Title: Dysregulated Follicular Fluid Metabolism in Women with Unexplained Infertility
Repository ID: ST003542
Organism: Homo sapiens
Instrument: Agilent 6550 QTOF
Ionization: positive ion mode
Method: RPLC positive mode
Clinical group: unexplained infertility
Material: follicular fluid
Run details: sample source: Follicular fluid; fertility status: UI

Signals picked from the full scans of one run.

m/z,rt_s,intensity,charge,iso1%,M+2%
189.0903,332,1.3e3,-,-,-
372.0640,332,1.1e3,-,-,-
165.1629,332,1.1e3,-,-,-
263.0893,332,1.1e3,-,-,-
171.0790,332,9.5e2,-,-,-
356.1947,332,6.9e2,-,-,-
125.0148,336,6.6e3,-,-,-
209.1524,336,6.4e3,1,23,-
123.1161,336,5.4e3,-,-,-
333.1659,336,5.1e3,1,23,-
193.1209,336,4.7e3,-,-,-
191.1054,336,4.2e3,-,-,-
363.1979,336,4.2e3,-,-,-
239.1601,336,3.5e3,-,-,-
192.1376,336,3.3e3,-,-,-
191.0842,336,3.1e3,-,-,-
250.0849,336,2.5e3,-,-,-
271.1685,336,2.3e3,-,-,-
137.1319,336,2.1e3,-,-,-
253.1416,336,2.0e3,-,-,-
289.1428,336,2.0e3,-,-,-
409.2218,336,1.8e3,-,-,-
153.0553,336,1.7e3,-,-,-
144.1371,336,1.7e3,-,-,-
199.1680,336,1.6e3,-,-,-
289.1763,336,1.5e3,-,-,-
312.2494,336,1.4e3,-,-,-
119.0590,336,1.3e3,-,-,-
219.1011,336,1.2e3,-,-,-
127.1101,336,1.2e3,-,-,-
265.1048,336,9.5e2,-,-,-
166.1253,336,7.4e2,-,-,-
181.1211,340,7.2e3,-,-,-
303.1945,340,7.1e3,1,22,-
255.1220,340,6.7e3,1,18,-
218.1529,340,6.1e3,-,-,-
464.1882,340,5.6e3,1,32,-
355.2301,340,5.3e3,-,-,-
165.1264,340,4.4e3,-,-,-
416.2832,340,3.8e3,-,-,-
167.1417,340,3.6e3,-,-,-
229.1423,340,3.2e3,-,-,-
345.2025,340,2.7e3,-,-,-
493.2688,340,2.0e3,-,-,-
187.1103,340,1.8e3,-,-,-
116.0695,340,1.4e3,-,-,-
263.1619,340,1.4e3,-,-,-
157.0647,340,1.3e3,-,-,-
140.1075,340,1.2e3,-,-,-
144.0571,340,1.1e3,-,-,-
142.1218,340,9.6e2,-,-,-
354.2248,340,9.5e2,-,-,-
360.2355,346,4.7e3,-,-,-
217.1206,346,3.5e3,-,-,-
225.0904,346,2.8e3,-,-,-
223.1674,346,2.6e3,-,-,-
144.0807,346,2.5e3,-,-,-
127.0371,346,2.4e3,-,-,-
339.2338,346,2.3e3,-,-,-
442.2406,346,2.2e3,-,-,-
483.3037,346,1.7e3,-,-,-
326.2284,346,1.4e3,-,-,-
249.1463,346,1.4e3,-,-,-
183.1729,346,1.4e3,-,-,-
207.1002,346,1.3e3,-,-,-
225.1837,346,1.2e3,-,-,-
199.1094,346,1.1e3,-,-,-
490.2415,346,1.1e3,-,-,-
213.1241,346,1.0e3,-,-,-
259.1322,346,9.6e2,-,-,-
252.1571,346,9.2e2,-,-,-
134.0982,346,9.1e2,-,-,-
197.1524,350,5.1e3,-,-,-
179.1417,350,4.6e3,-,-,-
149.1073,350,4.2e3,-,-,-
369.2460,350,4.1e3,-,-,-
376.0990,350,3.9e3,-,-,-
338.2306,350,3.5e3,-,-,-
128.1424,350,2.9e3,-,-,-
331.0411,350,2.4e3,-,-,-
359.2016,350,2.4e3,-,-,-
189.1262,350,2.1e3,-,-,-
391.1923,350,1.7e3,-,-,-
386.2718,350,1.5e3,-,-,-
197.0952,350,1.2e3,-,-,-
180.1405,350,1.1e3,-,-,-
245.1511,350,9.3e2,-,-,-
254.8221,350,8.9e2,-,-,-
102.0909,354,7.1e3,-,-,-
330.2243,354,3.4e3,-,-,-
315.2019,354,2.2e3,-,-,-
239.1259,354,1.8e3,-,-,-
402.2741,354,1.5e3,-,-,-
217.1028,354,1.3e3,-,-,-
274.1424,354,1.1e3,-,-,-
136.1114,358,5.7e3,-,-,-
533.4021,358,5.4e3,-,-,-
414.2123,358,4.7e3,-,-,-
768.5334,358,4.6e3,-,-,-
395.2311,358,3.1e3,-,-,-
392.2765,358,2.6e3,-,-,-
461.3453,358,2.3e3,-,-,-
513.2364,358,1.8e3,-,-,-
225.1880,358,9.3e2,-,-,-
367.2670,364,5.0e3,-,-,-
449.3456,364,4.8e3,-,-,-
275.1733,364,4.5e3,-,-,-
302.1885,364,3.6e3,-,-,-
181.1575,364,3.4e3,-,-,-
455.2970,364,1.9e3,-,-,-
433.3139,364,1.5e3,-,-,-
375.2420,364,1.5e3,-,-,-
348.2633,364,1.2e3,-,-,-
450.1813,364,9.9e2,-,-,-
328.2458,367,6.9e3,1,27,-
296.2189,367,6.3e3,-,-,-
283.1159,367,2.8e3,-,-,-
237.1823,367,2.5e3,-,-,-
413.1345,367,2.1e3,-,-,-
430.2967,367,1.9e3,-,-,-
158.0956,367,1.8e3,-,-,-
474.2450,367,1.4e3,-,-,-
148.1118,367,1.3e3,-,-,-
196.1691,367,1.3e3,-,-,-
229.0677,367,8.8e2,-,-,-
265.1938,372,6.5e3,-,-,-
193.1575,372,5.9e3,1,21,-
150.1264,372,4.3e3,-,-,-
271.0771,372,3.5e3,-,-,-
384.2711,372,3.4e3,-,-,-
529.3816,372,2.4e3,-,-,-
449.2339,372,2.1e3,-,-,-
285.1834,372,2.0e3,-,-,-
227.1764,372,1.7e3,-,-,-
328.1533,372,1.6e3,-,-,-
324.2510,372,1.3e3,-,-,-
446.2926,372,1.3e3,-,-,-
168.1375,372,1.1e3,-,-,-
429.1874,372,1.0e3,-,-,-
504.3341,375,4.8e3,-,-,-
360.2719,375,3.7e3,-,-,-
205.1574,375,2.3e3,-,-,-
267.1937,375,1.9e3,-,-,-
165.0687,375,1.8e3,-,-,-
301.1767,375,1.7e3,-,-,-
182.1546,375,1.6e3,-,-,-
502.2980,375,1.6e3,-,-,-
425.1533,375,1.2e3,-,-,-
299.1384,375,1.2e3,-,-,-
181.0988,375,1.1e3,-,-,-
257.1519,375,9.0e2,-,-,-
128.0615,380,7.3e3,-,-,-
191.1416,380,6.9e3,-,-,-
272.1264,380,6.5e3,-,-,-
362.2662,380,6.2e3,1,30,-
211.1681,380,4.7e3,-,-,-
661.4417,380,3.9e3,-,-,-
471.3051,380,3.8e3,-,-,-
490.2042,380,3.3e3,-,-,-
390.2729,380,3.0e3,-,-,-
455.2762,380,2.5e3,-,-,-
213.1627,380,2.4e3,-,-,-
203.1418,380,2.1e3,-,-,-
411.2485,380,2.1e3,-,-,-
171.1153,380,2.0e3,-,-,-
137.0601,380,1.8e3,-,-,-
153.0682,380,1.8e3,-,-,-
155.0839,380,1.8e3,-,-,-
281.1722,380,1.7e3,-,-,-
142.0769,380,1.6e3,-,-,-
197.1303,380,1.4e3,-,-,-
325.1985,380,1.4e3,-,-,-
181.0838,380,1.3e3,-,-,-
225.1592,380,1.3e3,-,-,-
270.1939,380,1.1e3,-,-,-
113.9630,380,1.1e3,-,-,-
385.1619,380,9.5e2,-,-,-
253.1931,383,6.8e3,1,22,-
141.0685,383,4.6e3,-,-,-
230.2462,383,4.1e3,-,-,-
187.1467,383,2.2e3,-,-,-
129.0678,383,2.1e3,-,-,-
199.1466,383,1.8e3,-,-,-
169.0998,383,1.7e3,-,-,-
211.1461,383,1.7e3,-,-,-
350.1714,383,1.5e3,-,-,-
391.2735,383,1.4e3,-,-,-
231.1728,383,1.4e3,-,-,-
183.1143,383,1.4e3,-,-,-
213.1822,383,1.2e3,-,-,-
446.3204,383,1.1e3,-,-,-
279.1946,383,1.0e3,-,-,-
392.2529,389,7.5e3,-,-,-
463.3011,389,6.2e3,1,32,-
334.2708,389,5.7e3,1,24,-
293.1735,389,5.0e3,-,-,-
277.1790,389,4.6e3,-,-,-
470.2352,389,4.6e3,1,31,-
434.7770,389,4.1e3,2,54,-
428.2784,389,3.7e3,-,-,-
195.1729,389,2.8e3,-,-,-
206.1643,389,2.7e3,-,-,-
157.1000,389,2.2e3,-,-,-
163.1471,389,2.1e3,-,-,-
177.1627,389,1.8e3,-,-,-
318.2802,389,1.5e3,-,-,-
164.1428,389,1.5e3,-,-,-
414.2259,389,1.3e3,-,-,-
508.3595,389,1.2e3,-,-,-
355.2203,389,1.2e3,-,-,-
178.1588,389,1.0e3,-,-,-
326.0837,392,7.6e3,-,-,-
437.1905,392,7.6e3,1,29,-
109.1007,392,6.2e3,-,-,-
486.2632,392,6.1e3,1,33,-
474.2817,392,5.3e3,-,-,-
521.3324,392,4.9e3,-,-,-
330.2614,392,4.5e3,-,-,-
504.2746,392,4.1e3,1,36,-
442.2051,392,3.7e3,1,29,-
291.1934,392,3.0e3,-,-,-
437.3100,392,2.9e3,-,-,-
214.2153,392,2.7e3,-,-,-
328.0810,392,2.5e3,-,-,-
441.2057,392,2.3e3,-,-,-
494.2517,392,1.9e3,-,-,-
397.1970,392,1.9e3,-,-,-
485.2703,392,1.8e3,-,-,-
308.1937,392,1.7e3,-,-,-
459.2186,392,1.6e3,-,-,-
438.3148,392,1.6e3,-,-,-
231.1363,392,1.5e3,-,-,-
285.2166,392,1.5e3,-,-,-
372.2700,392,1.2e3,-,-,-
453.1655,392,9.2e2,-,-,-
135.0797,397,4.6e3,-,-,-
281.1372,397,3.4e3,-,-,-
103.0536,397,3.1e3,-,-,-
171.0438,397,2.1e3,-,-,-
215.1409,397,2.0e3,-,-,-
217.1572,397,1.9e3,-,-,-
444.3077,397,1.6e3,-,-,-
143.0469,397,1.5e3,-,-,-
295.1167,397,1.5e3,-,-,-
458.2392,397,1.3e3,-,-,-
314.1738,397,1.3e3,-,-,-
256.2619,397,1.1e3,-,-,-
297.2397,400,7.5e3,1,24,-
346.2927,400,6.3e3,1,19,-
448.2304,400,6.0e3,-,-,-
269.1635,400,5.0e3,-,-,-
530.2929,400,3.5e3,1,38,-
241.2028,400,3.4e3,-,-,-
149.0956,400,2.8e3,-,-,-
161.0949,400,2.4e3,-,-,-
251.1978,400,2.2e3,-,-,-
283.1846,400,1.9e3,-,-,-
173.0592,400,1.8e3,-,-,-
159.0429,400,1.6e3,-,-,-
298.2003,400,1.6e3,-,-,-
517.3038,400,1.5e3,-,-,-
352.2453,400,1.4e3,-,-,-
256.8188,400,1.3e3,-,-,-
242.2095,400,1.2e3,-,-,-
387.2493,400,1.2e3,-,-,-
257.1142,400,1.1e3,-,-,-
565.1404,400,1.0e3,-,-,-
130.0489,400,8.6e2,-,-,-
132.9721,405,6.9e3,-,-,-
386.2874,405,5.6e3,1,29,-
244.2255,405,3.9e3,-,-,-
331.1287,405,3.7e3,-,-,-
221.1885,405,3.4e3,-,-,-
221.1159,405,3.2e3,-,-,-
290.2671,405,2.9e3,-,-,-
374.2654,405,2.7e3,-,-,-
498.2302,405,2.6e3,-,-,-
366.2617,405,2.3e3,-,-,-
200.1998,405,2.1e3,-,-,-
403.1726,405,1.8e3,-,-,-
485.2347,405,1.7e3,-,-,-
195.0803,405,1.6e3,-,-,-
571.3184,405,1.6e3,-,-,-
203.1787,405,1.5e3,-,-,-
470.1993,405,1.5e3,-,-,-
227.1987,405,1.4e3,-,-,-
205.1938,405,1.3e3,-,-,-
322.2365,405,1.3e3,-,-,-
420.2561,405,1.2e3,-,-,-
141.0512,405,1.2e3,-,-,-
426.6739,405,9.5e2,-,-,-
221.1522,407,6.4e3,1,19,-
441.7856,407,4.8e3,2,64,-
478.2935,407,4.4e3,1,39,-
223.0731,407,2.4e3,-,-,-
265.1799,407,2.2e3,-,-,-
251.0693,407,1.9e3,-,-,-
289.2514,407,1.4e3,-,-,-
229.1943,407,1.3e3,-,-,-
292.2243,407,1.3e3,-,-,-
245.1516,407,1.0e3,-,-,-
263.1981,407,9.9e2,-,-,-
210.1136,407,8.8e2,-,-,-
284.1263,412,6.8e3,1,30,-
119.0491,412,4.5e3,-,-,-
370.1991,412,4.1e3,1,34,-
249.1110,412,2.0e3,-,-,-
265.2136,412,1.5e3,-,-,-
409.1628,412,1.2e3,-,-,-
289.1762,412,1.1e3,-,-,-
403.1365,412,9.9e2,-,-,-
107.0847,415,6.1e3,-,-,-
133.1000,415,5.0e3,-,-,-
311.2188,415,3.4e3,-,-,-
288.2515,415,3.3e3,-,-,-
434.2711,415,3.0e3,-,-,-
390.2625,415,2.2e3,-,-,-
225.1840,415,2.2e3,-,-,-
362.2318,415,2.0e3,-,-,-
193.1910,415,1.1e3,-,-,-
420.3117,419,5.1e3,-,-,-
296.1829,419,4.5e3,-,-,-
233.1884,419,4.4e3,-,-,-
301.2140,419,3.1e3,-,-,-
374.2854,419,2.7e3,-,-,-
351.2116,419,2.3e3,-,-,-
492.3645,419,2.3e3,-,-,-
169.1039,419,2.0e3,-,-,-
419.3135,419,2.0e3,-,-,-
411.1967,419,1.7e3,-,-,-
318.2971,419,1.3e3,-,-,-
518.3076,419,1.2e3,-,-,-
248.8051,419,1.1e3,-,-,-
425.2662,423,4.4e3,-,-,-
397.2324,423,2.9e3,-,-,-
447.3441,423,2.7e3,-,-,-
233.1517,423,2.2e3,-,-,-
359.2773,423,1.5e3,-,-,-
429.2956,423,1.4e3,-,-,-
138.0548,423,1.2e3,-,-,-
122.0602,423,9.3e2,-,-,-
281.2247,426,4.7e3,-,-,-
302.2137,426,3.7e3,-,-,-
402.2251,426,3.2e3,1,35,-
217.1026,426,1.6e3,-,-,-
244.2617,426,1.3e3,-,-,-
410.2855,426,1.2e3,-,-,-
137.0955,431,5.4e3,-,-,-
414.2376,431,4.6e3,-,-,-
513.2304,431,3.6e3,-,-,-
369.1799,431,3.2e3,-,-,-
223.0948,431,2.7e3,-,-,-
368.7163,431,2.7e3,-,-,-
585.2672,431,1.7e3,-,-,-
201.1624,431,1.6e3,-,-,-
297.1313,431,1.4e3,-,-,-
241.1568,431,1.2e3,-,-,-
375.2637,431,1.1e3,-,-,-
535.2119,431,1.1e3,-,-,-
428.2774,435,7.5e3,-,-,-
558.2874,435,6.6e3,1,31,-
356.2773,435,5.8e3,-,-,-
607.2609,435,5.2e3,-,-,-
362.3000,435,4.2e3,-,-,-
311.1951,435,3.9e3,-,-,-
366.7186,435,1.7e3,-,-,-
228.2669,435,1.6e3,-,-,-
430.3231,435,1.5e3,-,-,-
440.2748,435,1.2e3,-,-,-
207.0644,435,1.2e3,-,-,-
299.1415,435,9.5e2,-,-,-
153.0545,438,7.3e3,-,-,-
310.1999,438,6.6e3,-,-,-
139.0398,438,4.8e3,-,-,-
195.1190,438,3.3e3,-,-,-
317.1137,438,2.6e3,-,-,-
629.4522,438,2.3e3,-,-,-
215.1777,438,1.8e3,-,-,-
229.1530,438,1.6e3,-,-,-
370.2365,438,1.5e3,-,-,-
608.2681,443,6.5e3,-,-,-
189.1623,443,2.6e3,-,-,-
143.9988,443,1.6e3,-,-,-
271.1311,443,1.5e3,-,-,-
142.0764,443,1.4e3,-,-,-
227.0693,446,3.9e3,-,-,-
229.1559,446,1.4e3,-,-,-
412.2999,451,4.5e3,-,-,-
388.3032,451,4.3e3,1,27,-
462.2942,451,4.0e3,-,-,-
239.1770,451,2.1e3,-,-,-
239.1977,451,2.0e3,-,-,-
269.2079,451,2.0e3,-,-,-
280.2615,451,1.7e3,-,-,-
501.3078,451,1.3e3,-,-,-
344.2212,451,1.1e3,-,-,-
377.1951,451,1.1e3,-,-,-
414.2998,454,7.4e3,-,-,-
332.2773,454,7.4e3,1,24,-
495.3806,454,5.1e3,1,31,-
